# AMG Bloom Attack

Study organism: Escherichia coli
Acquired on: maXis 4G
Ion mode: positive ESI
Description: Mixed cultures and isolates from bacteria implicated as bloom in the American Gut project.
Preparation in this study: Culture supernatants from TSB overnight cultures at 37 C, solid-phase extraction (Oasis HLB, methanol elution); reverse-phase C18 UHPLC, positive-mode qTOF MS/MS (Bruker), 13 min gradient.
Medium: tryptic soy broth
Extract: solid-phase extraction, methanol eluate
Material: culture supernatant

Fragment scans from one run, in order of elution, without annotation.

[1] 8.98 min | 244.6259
181.080	100
120.066	40
84.071	24
148.076	22
86.087	20
243.104	20
182.084	18
124.073	17
144.070	11
217.117	11
228.082	11
153.053	9
173.112	9
154.061	8
161.956	8
218.087	8
129.090	8
169.099	8

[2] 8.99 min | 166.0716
120.069	100
124.073	21
121.073	13
103.043	10
139.108	6
125.059	6
149.048	6
123.072	6
131.037	5
137.089	3
125.078	3
80.943	3
120.038	3
107.051	2
95.050	2
147.081	2
138.060	2
122.076	2

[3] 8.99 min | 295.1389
86.088	100
295.143	22
182.066	14
84.071	9
122.062	7
197.107	6
120.069	5
136.062	5
87.050	4
165.042	4
271.142	4
87.071	3
87.089	3
123.033	3
219.211	3
110.086	3
152.052	3
214.092	3

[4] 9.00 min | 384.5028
110.061	100
363.146	85
315.124	69
266.099	33
217.097	29
155.080	28
235.097	22
249.076	22
84.035	21
259.108	19
207.102	19
183.131	19
296.135	18
215.121	17
86.090	16
229.136	14
297.135	12
136.065	11

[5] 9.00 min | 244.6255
181.080	100
120.067	36
124.075	33
86.088	28
182.081	17
243.108	16
84.073	15
215.119	15
128.096	14
144.071	14
147.062	12
154.053	11
197.113	11
125.058	11
110.062	10
217.107	9
177.068	9
202.028	9

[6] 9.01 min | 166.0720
120.069	100
166.072	51
121.070	11
124.077	10
125.061	8
149.044	7
123.073	6
122.073	6
80.942	5
147.068	5
103.045	4
131.034	4
135.076	4
91.050	3
94.055	3
123.009	3
118.055	3
81.064	3

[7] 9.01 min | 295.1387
86.089	100
182.065	15
295.140	12
87.090	7
136.064	7
152.055	7
180.047	5
123.033	5
156.066	5
87.102	4
155.065	4
189.126	4
123.065	3
208.120	3
233.128	3
95.050	3
183.056	3
253.102	3

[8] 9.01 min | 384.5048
363.143	100
110.059	94
315.123	52
266.100	47
155.079	43
217.096	38
314.142	31
213.109	25
101.061	24
183.131	23
215.121	23
221.085	22
249.082	22
259.117	20
265.114	17
84.034	17
138.055	17
235.098	17

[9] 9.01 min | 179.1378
179.137	100
163.107	21
109.064	15
153.122	15
105.060	13
151.111	12
146.066	11
85.069	9
97.074	9
162.066	9
86.088	8
121.056	8
137.905	8
159.077	8
105.027	7
85.019	7
160.060	6
122.073	6

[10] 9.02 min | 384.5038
110.059	100
363.145	84
315.127	77
215.120	72
217.099	58
237.109	36
270.794	35
86.088	35
266.102	32
296.134	31
249.072	28
155.079	26
102.041	25
259.105	22
339.181	20
218.101	19
138.047	17
101.062	17

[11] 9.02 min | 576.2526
314.146	100
299.181	56
110.061	54
129.087	50
576.253	48
468.203	44
155.078	41
217.095	35
279.110	32
266.101	31
84.074	21
420.180	21
419.683	19
183.137	18
300.119	18
281.173	18
223.149	17
183.087	17

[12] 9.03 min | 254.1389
254.136	100
195.096	75
167.103	48
110.065	22
84.037	20
196.100	14
173.105	13
128.037	12
151.038	12
251.126	12
120.082	12
86.088	11
122.086	11
130.033	11
152.970	11
125.059	10
194.104	10
221.102	10

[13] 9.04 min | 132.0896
86.088	100
132.090	85
121.954	31
111.011	28
110.006	16
88.014	12
120.011	12
97.997	9
85.941	9
112.008	9
87.093	8
88.993	7

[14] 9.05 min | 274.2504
274.250	100
120.069	13
84.072	11
259.126	9
111.045	8
83.049	8
242.119	8
215.110	7
202.060	7
218.083	7
221.081	7
231.127	7
155.081	7
201.079	7
246.166	7
103.044	6
143.073	6
87.090	6

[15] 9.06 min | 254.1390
195.096	100
254.139	79
125.061	46
122.087	23
237.116	21
197.108	18
136.068	16
84.034	13
223.133	13
123.042	12
195.053	12
196.098	12
213.221	12
130.030	12
162.111	11
166.076	11
82.047	10
235.091	10

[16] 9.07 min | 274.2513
274.251	100
110.061	14
84.074	8
155.059	6
160.078	6
259.116	5
106.078	5
190.951	5
255.216	5
151.010	4
151.092	4
155.082	4
185.090	4
231.121	4
118.064	4
143.062	4
227.069	4
129.090	4

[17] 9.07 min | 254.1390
254.138	100
195.094	48
86.090	22
120.070	18
212.224	14
167.101	13
166.083	13
98.051	12
236.159	12
154.059	11
234.105	10
95.051	10
122.093	10
125.071	9
161.085	9
197.102	9
251.126	9
212.122	8

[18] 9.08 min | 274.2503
274.250	100
259.122	13
91.047	11
88.068	8
256.245	8
244.146	5
266.101	5
102.079	4
214.107	4
106.077	4
130.056	4
113.048	4
187.092	4
104.066	4
126.041	4
168.068	4
231.129	4
136.060	4

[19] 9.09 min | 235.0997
235.099	100
110.062	49
137.051	17
207.108	15
111.053	14
176.068	14
207.082	13
146.044	12
203.102	11
82.048	10
111.074	10
83.054	10
212.995	10
175.044	9
116.066	9
136.038	9
180.079	8
84.033	7

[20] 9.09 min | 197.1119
197.112	100
120.072	11
169.120	7
154.060	6
98.050	6
105.058	6
168.066	2
102.099	2
111.071	2
124.099	2
155.066	2
116.073	2
94.053	2
123.078	2
151.108	1
181.012	1
170.128	1
82.054	1

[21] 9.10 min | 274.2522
274.251	100
259.125	13
116.063	11
128.095	10
148.058	8
152.038	7
171.084	7
86.087	7
191.072	7
106.076	7
83.050	6
136.061	6
215.056	6
119.042	6
244.156	6
104.038	5
80.940	5
91.042	5

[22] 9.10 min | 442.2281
230.095	100
244.108	59
86.088	12
442.229	9
120.071	8
130.038	7
231.092	7
185.146	6
147.059	6
227.084	5
229.134	5
342.977	5
133.052	4
237.015	4
245.108	4
272.038	4
380.752	4
360.115	4

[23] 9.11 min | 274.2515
274.251	100
259.124	45
256.247	14
182.079	11
88.068	10
101.072	9
180.063	9
258.153	8
147.061	8
211.132	8
248.081	8
185.054	7
188.053	7
91.045	7
178.063	7
190.081	7
104.043	6
159.959	6

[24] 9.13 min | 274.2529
274.252	100
120.073	15
88.068	14
110.065	13
259.122	13
116.061	11
173.072	10
130.056	9
175.072	7
101.057	6
147.049	6
92.051	6
204.102	6
89.069	6
182.083	5
203.074	5
148.073	5
146.058	5

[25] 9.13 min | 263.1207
86.087	100
84.073	30
244.145	23
110.061	20
157.117	18
233.122	16
240.110	15
150.043	13
126.055	12
228.876	11
165.088	11
213.066	11
251.857	11
156.066	10
204.096	10
214.072	10
251.128	10
243.076	10

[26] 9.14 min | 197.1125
197.113	100
120.069	21
105.061	15
169.121	7
98.051	6
154.056	5
124.099	5
121.071	4
129.092	4
130.075	2
155.067	2
123.064	2
100.066	2
180.067	2
84.074	2
147.106	2
85.057	2
179.076	2

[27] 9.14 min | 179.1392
179.138	100
163.111	19
109.068	18
152.087	10
110.053	7
86.085	6
120.047	6
163.043	6
153.123	6
121.065	5
137.098	5
97.066	5
122.072	5
161.091	5
118.052	5
160.096	4
105.057	4
112.064	4

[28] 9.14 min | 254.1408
195.099	100
125.061	31
86.089	30
252.131	16
110.061	15
147.101	14
120.071	14
130.038	13
132.986	13
168.096	12
196.090	12
136.072	11
251.127	11
119.038	11
194.108	11
147.076	10
84.072	10
132.062	10

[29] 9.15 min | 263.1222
86.088	100
157.114	31
110.060	29
263.125	25
219.095	17
87.092	16
84.039	15
247.089	15
150.049	12
156.069	11
157.062	11
196.074	10
143.051	10
233.109	10
211.125	9
244.145	9
129.089	9
198.085	9

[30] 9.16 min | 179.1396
179.141	100
163.109	26
153.122	17
109.066	10
135.079	9
125.059	8
138.061	8
105.062	7
160.087	7
139.071	7
136.103	6
84.035	6
110.066	5
121.057	5
139.048	5
165.010	5
153.039	5
111.083	5

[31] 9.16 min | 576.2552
314.146	100
576.260	38
129.090	36
315.147	31
279.112	30
266.105	27
217.103	25
299.182	23
419.685	19
110.058	17
84.073	16
235.100	15
155.086	14
468.212	13
420.188	11
363.146	11
251.132	10
573.268	10

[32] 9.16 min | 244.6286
181.083	100
86.088	45
120.070	34
215.120	21
128.096	20
84.072	20
129.093	20
214.066	18
98.055	16
182.091	14
197.059	13
133.064	12
144.049	11
171.066	11
206.117	11
98.086	11
225.109	11
199.116	10

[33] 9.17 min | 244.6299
181.083	100
124.075	30
154.062	17
129.086	15
84.037	14
125.060	13
120.070	11
130.073	11
130.054	10
202.068	10
209.075	9
215.111	9
86.088	8
91.048	8
116.957	8
138.045	8
219.112	8
226.161	7

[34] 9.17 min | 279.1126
136.065	100
116.061	82
279.111	22
91.045	21
137.071	14
244.146	11
119.039	8
147.027	8
166.072	7
240.252	7
121.041	7
261.066	6
114.050	6
167.049	6
86.090	6
263.088	5
174.083	5
251.075	5

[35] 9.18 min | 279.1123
136.064	100
116.061	91
91.045	30
119.040	24
84.073	20
86.089	19
137.068	19
110.061	18
147.035	13
138.067	9
176.136	8
220.089	8
277.182	8
113.096	7
117.065	7
168.089	7
169.123	7
156.168	7

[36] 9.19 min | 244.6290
181.083	100
243.117	35
154.061	28
84.072	21
169.134	18
120.079	17
130.075	17
86.092	17
120.051	16
226.159	15
144.070	15
227.077	14
125.060	13
203.049	13
157.057	13
143.082	12
242.105	12
172.102	12

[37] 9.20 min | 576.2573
314.145	100
576.260	71
129.092	64
299.191	52
235.099	49
266.102	46
468.207	35
573.266	35
419.684	34
183.138	30
217.098	29
155.078	26
315.129	26
420.189	24
110.060	20
378.177	20
111.062	20
259.120	19

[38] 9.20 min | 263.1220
86.088	100
110.062	28
244.146	28
157.120	26
144.068	25
150.047	21
84.040	21
156.066	19
136.069	18
139.078	17
246.148	15
148.064	15
245.131	14
221.068	13
103.042	12
238.861	12
107.042	11
142.115	11

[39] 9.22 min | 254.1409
254.142	100
195.098	95
130.037	34
120.072	27
125.062	26
167.105	26
196.096	23
129.090	20
164.106	19
178.118	19
212.217	19
233.114	18
127.069	17
182.100	16
84.040	15
194.114	13
237.109	13
243.052	13

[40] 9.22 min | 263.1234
86.087	100
157.121	29
263.125	29
244.145	19
150.046	15
84.071	14
202.067	12
136.064	11
110.063	11
120.069	9
221.068	8
125.062	8
129.095	7
144.071	7
219.101	7
116.060	7
236.098	7
218.053	7

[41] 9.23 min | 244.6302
181.080	100
243.121	53
215.122	35
182.085	31
120.070	30
124.077	30
129.093	28
86.089	26
156.066	24
185.092	23
84.076	22
130.056	21
125.059	21
243.097	21
110.061	20
143.062	15
82.059	14
147.067	14

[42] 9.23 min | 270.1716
270.173	100
183.135	24
86.089	18
211.126	14
184.143	7
120.071	6
118.054	5
212.131	5
84.075	5
183.102	4
110.057	4
178.088	4
104.045	4
141.053	4
141.087	4
95.058	4
136.065	4
208.064	4

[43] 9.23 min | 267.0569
267.055	100
84.073	18
211.129	17
203.068	16
120.072	12
183.134	10
147.100	10
110.060	9
120.050	9
195.138	9
167.074	8
226.199	8
179.105	8
97.080	8
98.050	8
107.955	8
123.084	8
174.094	8

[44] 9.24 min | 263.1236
86.089	100
157.119	23
120.073	16
219.095	15
244.148	15
84.075	14
98.051	13
129.090	12
144.069	9
110.064	8
202.069	8
247.111	8
93.037	8
136.061	7
151.041	7
130.076	7
150.051	7
149.062	6

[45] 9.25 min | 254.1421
254.141	100
195.098	49
167.107	27
125.061	21
223.142	20
166.068	19
220.114	15
231.099	14
218.133	14
244.112	14
116.068	13
102.084	13
244.147	12
122.053	11
119.041	11
100.073	10
103.045	10
105.059	9

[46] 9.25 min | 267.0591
267.057	100
86.091	19
211.129	16
183.132	13
203.065	13
129.092	13
144.072	13
120.067	11
124.076	11
100.068	10
127.043	9
244.147	9
89.033	8
150.080	8
250.101	8
106.066	8
176.033	7
220.879	7

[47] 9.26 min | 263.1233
86.089	100
110.064	38
157.120	37
244.158	26
144.072	16
202.070	16
87.092	14
185.117	13
226.141	12
150.042	10
137.067	9
98.052	9
127.102	9
136.066	9
212.870	9
218.088	9
199.114	8
233.880	8

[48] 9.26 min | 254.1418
254.142	100
195.100	61
84.073	29
251.119	28
167.114	27
223.133	27
125.059	23
126.058	21
194.117	19
196.097	19
135.105	16
182.031	16
212.222	15
207.085	14
166.118	14
147.071	13
154.061	13
155.079	13

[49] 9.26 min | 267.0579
267.057	100
211.127	70
144.069	36
84.076	26
203.066	26
257.104	22
110.062	20
220.098	19
129.099	18
164.094	18
224.063	16
265.135	16
128.130	16
189.085	15
211.091	15
111.068	14
84.032	14
115.074	14

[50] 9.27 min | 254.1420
254.143	100
195.100	63
167.104	29
120.073	25
212.220	14
156.077	13
166.072	12
196.098	12
110.064	11
84.087	10
105.052	10
166.118	9
251.132	9
233.130	9
84.076	8
98.051	8
194.143	8
191.091	8

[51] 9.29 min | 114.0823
114.083	100
110.000	6

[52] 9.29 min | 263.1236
86.090	100
244.147	32
157.121	29
130.074	22
219.102	21
117.060	19
84.074	18
144.066	18
244.119	13
162.089	10
185.113	10
133.031	10
184.057	10
222.110	10
173.115	9
203.143	9
207.197	9
192.091	9

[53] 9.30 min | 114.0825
114.082	100
74.930	8
97.059	3

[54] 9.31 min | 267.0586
267.058	100
86.089	37
110.063	35
211.128	24
166.076	20
97.091	15
91.047	13
204.070	13
166.113	13
248.086	12
98.977	12
105.061	11
107.040	11
225.083	11
207.994	10
222.082	10
147.078	10
194.056	10

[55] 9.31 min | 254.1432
254.144	100
125.059	37
195.102	35
110.064	27
167.108	23
114.082	18
120.070	18
251.129	18
225.148	14
137.123	14
237.135	13
83.040	12
196.102	12
98.050	11
136.078	11
252.123	11
194.120	11
129.092	10

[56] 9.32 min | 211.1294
211.129	100
86.089	25
183.136	6
98.051	6
138.116	6
114.085	5
183.200	2
156.069	2
155.068	2
172.099	2
203.110	2
139.053	2
193.126	2
136.115	2
133.997	2
154.061	2
191.030	2
120.071	2

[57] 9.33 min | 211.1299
211.130	100
98.053	12
86.090	11
154.061	8
120.070	7
183.129	6
114.085	5
150.120	4
135.107	3
109.091	3
125.060	3
195.062	2
193.075	2
87.091	2
123.074	2
137.059	2
153.055	2
188.134	2

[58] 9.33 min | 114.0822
114.084	100
99.001	14
86.039	7
90.994	7
79.049	6
108.006	6

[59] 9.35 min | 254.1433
254.145	100
195.100	75
120.070	30
251.138	27
167.110	22
196.101	16
129.092	12
234.110	11
194.115	10
197.103	10
83.051	9
147.044	9
207.099	9
247.152	8
191.117	8
211.156	8
125.063	8
195.048	8

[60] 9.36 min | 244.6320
181.082	100
86.089	56
120.073	34
124.075	34
243.110	22
217.123	19
128.100	17
144.074	14
130.075	13
179.973	12
233.888	12
165.108	11
202.068	11
147.103	10
220.853	9
215.129	9
161.098	9
212.074	9

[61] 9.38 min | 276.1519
274.256	100
276.152	83
259.128	77
136.065	63
116.062	54
120.073	53
110.064	42
86.087	29
175.078	27
84.076	22
266.108	16
130.055	14
84.036	14
203.066	13
134.053	12
180.070	12
104.049	12
214.072	12

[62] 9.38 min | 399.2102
399.212	100
116.063	17
130.087	15
213.103	9
120.079	7
199.092	7
348.190	6
86.089	6
136.069	6
379.208	6
197.114	5
244.118	5
371.153	5
110.061	4
169.118	4
382.165	4
314.093	4
323.017	4

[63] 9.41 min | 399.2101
399.211	100
86.089	14
379.315	7
190.887	7
116.062	6
271.105	6
214.109	6
220.093	6
382.185	6
119.054	5
397.169	5
397.386	5
175.107	5
239.085	5
251.122	4
392.673	4
315.099	4
162.986	4

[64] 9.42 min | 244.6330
181.086	100
215.123	50
128.099	38
129.097	31
124.076	29
125.063	29
243.126	29
156.045	28
182.081	24
98.054	19
84.073	19
120.072	17
207.100	17
116.059	16
226.105	16
219.111	16
130.046	15
147.079	15

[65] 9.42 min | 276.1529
276.155	100
259.129	85
274.259	49
136.067	39
175.075	29
110.061	26
116.064	26
120.074	18
255.129	15
84.071	14
86.090	14
260.102	13
173.117	12
187.114	12
147.084	12
260.139	11
231.146	10
114.048	10

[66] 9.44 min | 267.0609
267.061	100
183.133	16
211.129	16
86.090	10
232.116	9
101.066	8
144.072	8
112.072	8
84.077	8
265.183	8
102.053	7
204.064	7
158.086	6
139.068	6
160.092	6
222.104	6
250.133	6
261.080	6

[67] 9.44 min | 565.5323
282.262	100
310.292	99
565.532	56
299.287	44
327.317	40
309.307	29
281.279	24
311.295	20
283.267	15
328.323	15
300.288	6
284.274	4
343.072	3
158.087	3
351.017	2
563.502	2
551.010	2
183.104	2

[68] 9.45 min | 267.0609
267.061	100
211.128	23
166.077	20
203.064	19
221.104	14
136.065	13
110.065	13
107.078	11
156.065	11
202.075	11
100.067	11
235.098	10
120.071	9
86.091	9
265.091	9
183.141	8
221.083	8
221.136	8

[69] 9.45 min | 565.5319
282.263	100
310.292	98
565.533	65
299.289	40
327.318	34
281.278	25
309.309	20
283.264	19
311.296	16
328.320	6
300.293	5
547.506	3
329.324	2
399.204	2
285.272	2
181.057	2
492.945	1
190.890	1

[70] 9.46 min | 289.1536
84.074	100
129.092	71
136.066	60
182.070	55
110.063	51
183.103	51
279.118	50
200.128	44
181.119	43
251.138	40
271.198	35
137.066	29
245.082	28
155.106	27
183.134	27
159.107	22
169.092	22
268.145	21

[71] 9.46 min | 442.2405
230.100	100
244.114	59
231.103	12
213.147	8
86.090	7
245.117	6
213.072	6
185.153	4
173.119	4
211.131	3
227.089	3
147.066	2
138.094	2
329.151	2
130.039	2
149.096	2
186.156	2
182.150	2

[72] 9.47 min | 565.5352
310.293	100
282.263	88
565.534	67
299.288	42
281.278	27
327.319	24
309.308	23
283.266	19
311.296	17
328.320	12
300.286	5
312.298	2
399.211	2
105.064	1
282.063	1
379.188	1
95.079	1
545.223	1

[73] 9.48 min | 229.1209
229.118	100
105.063	66
116.065	31
86.091	20
84.076	17
129.092	13
106.067	8
169.087	6
145.037	4
181.084	4
138.120	4
103.049	4
226.924	3
101.100	3
141.088	3
85.032	3
113.106	3
114.078	3

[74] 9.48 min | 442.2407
230.099	100
244.114	39
147.065	10
231.100	8
86.089	7
213.147	6
185.154	5
245.117	5
213.076	5
329.168	3
130.043	3
211.133	2
276.154	2
159.083	2
173.114	2
183.139	2
147.041	2
83.061	2
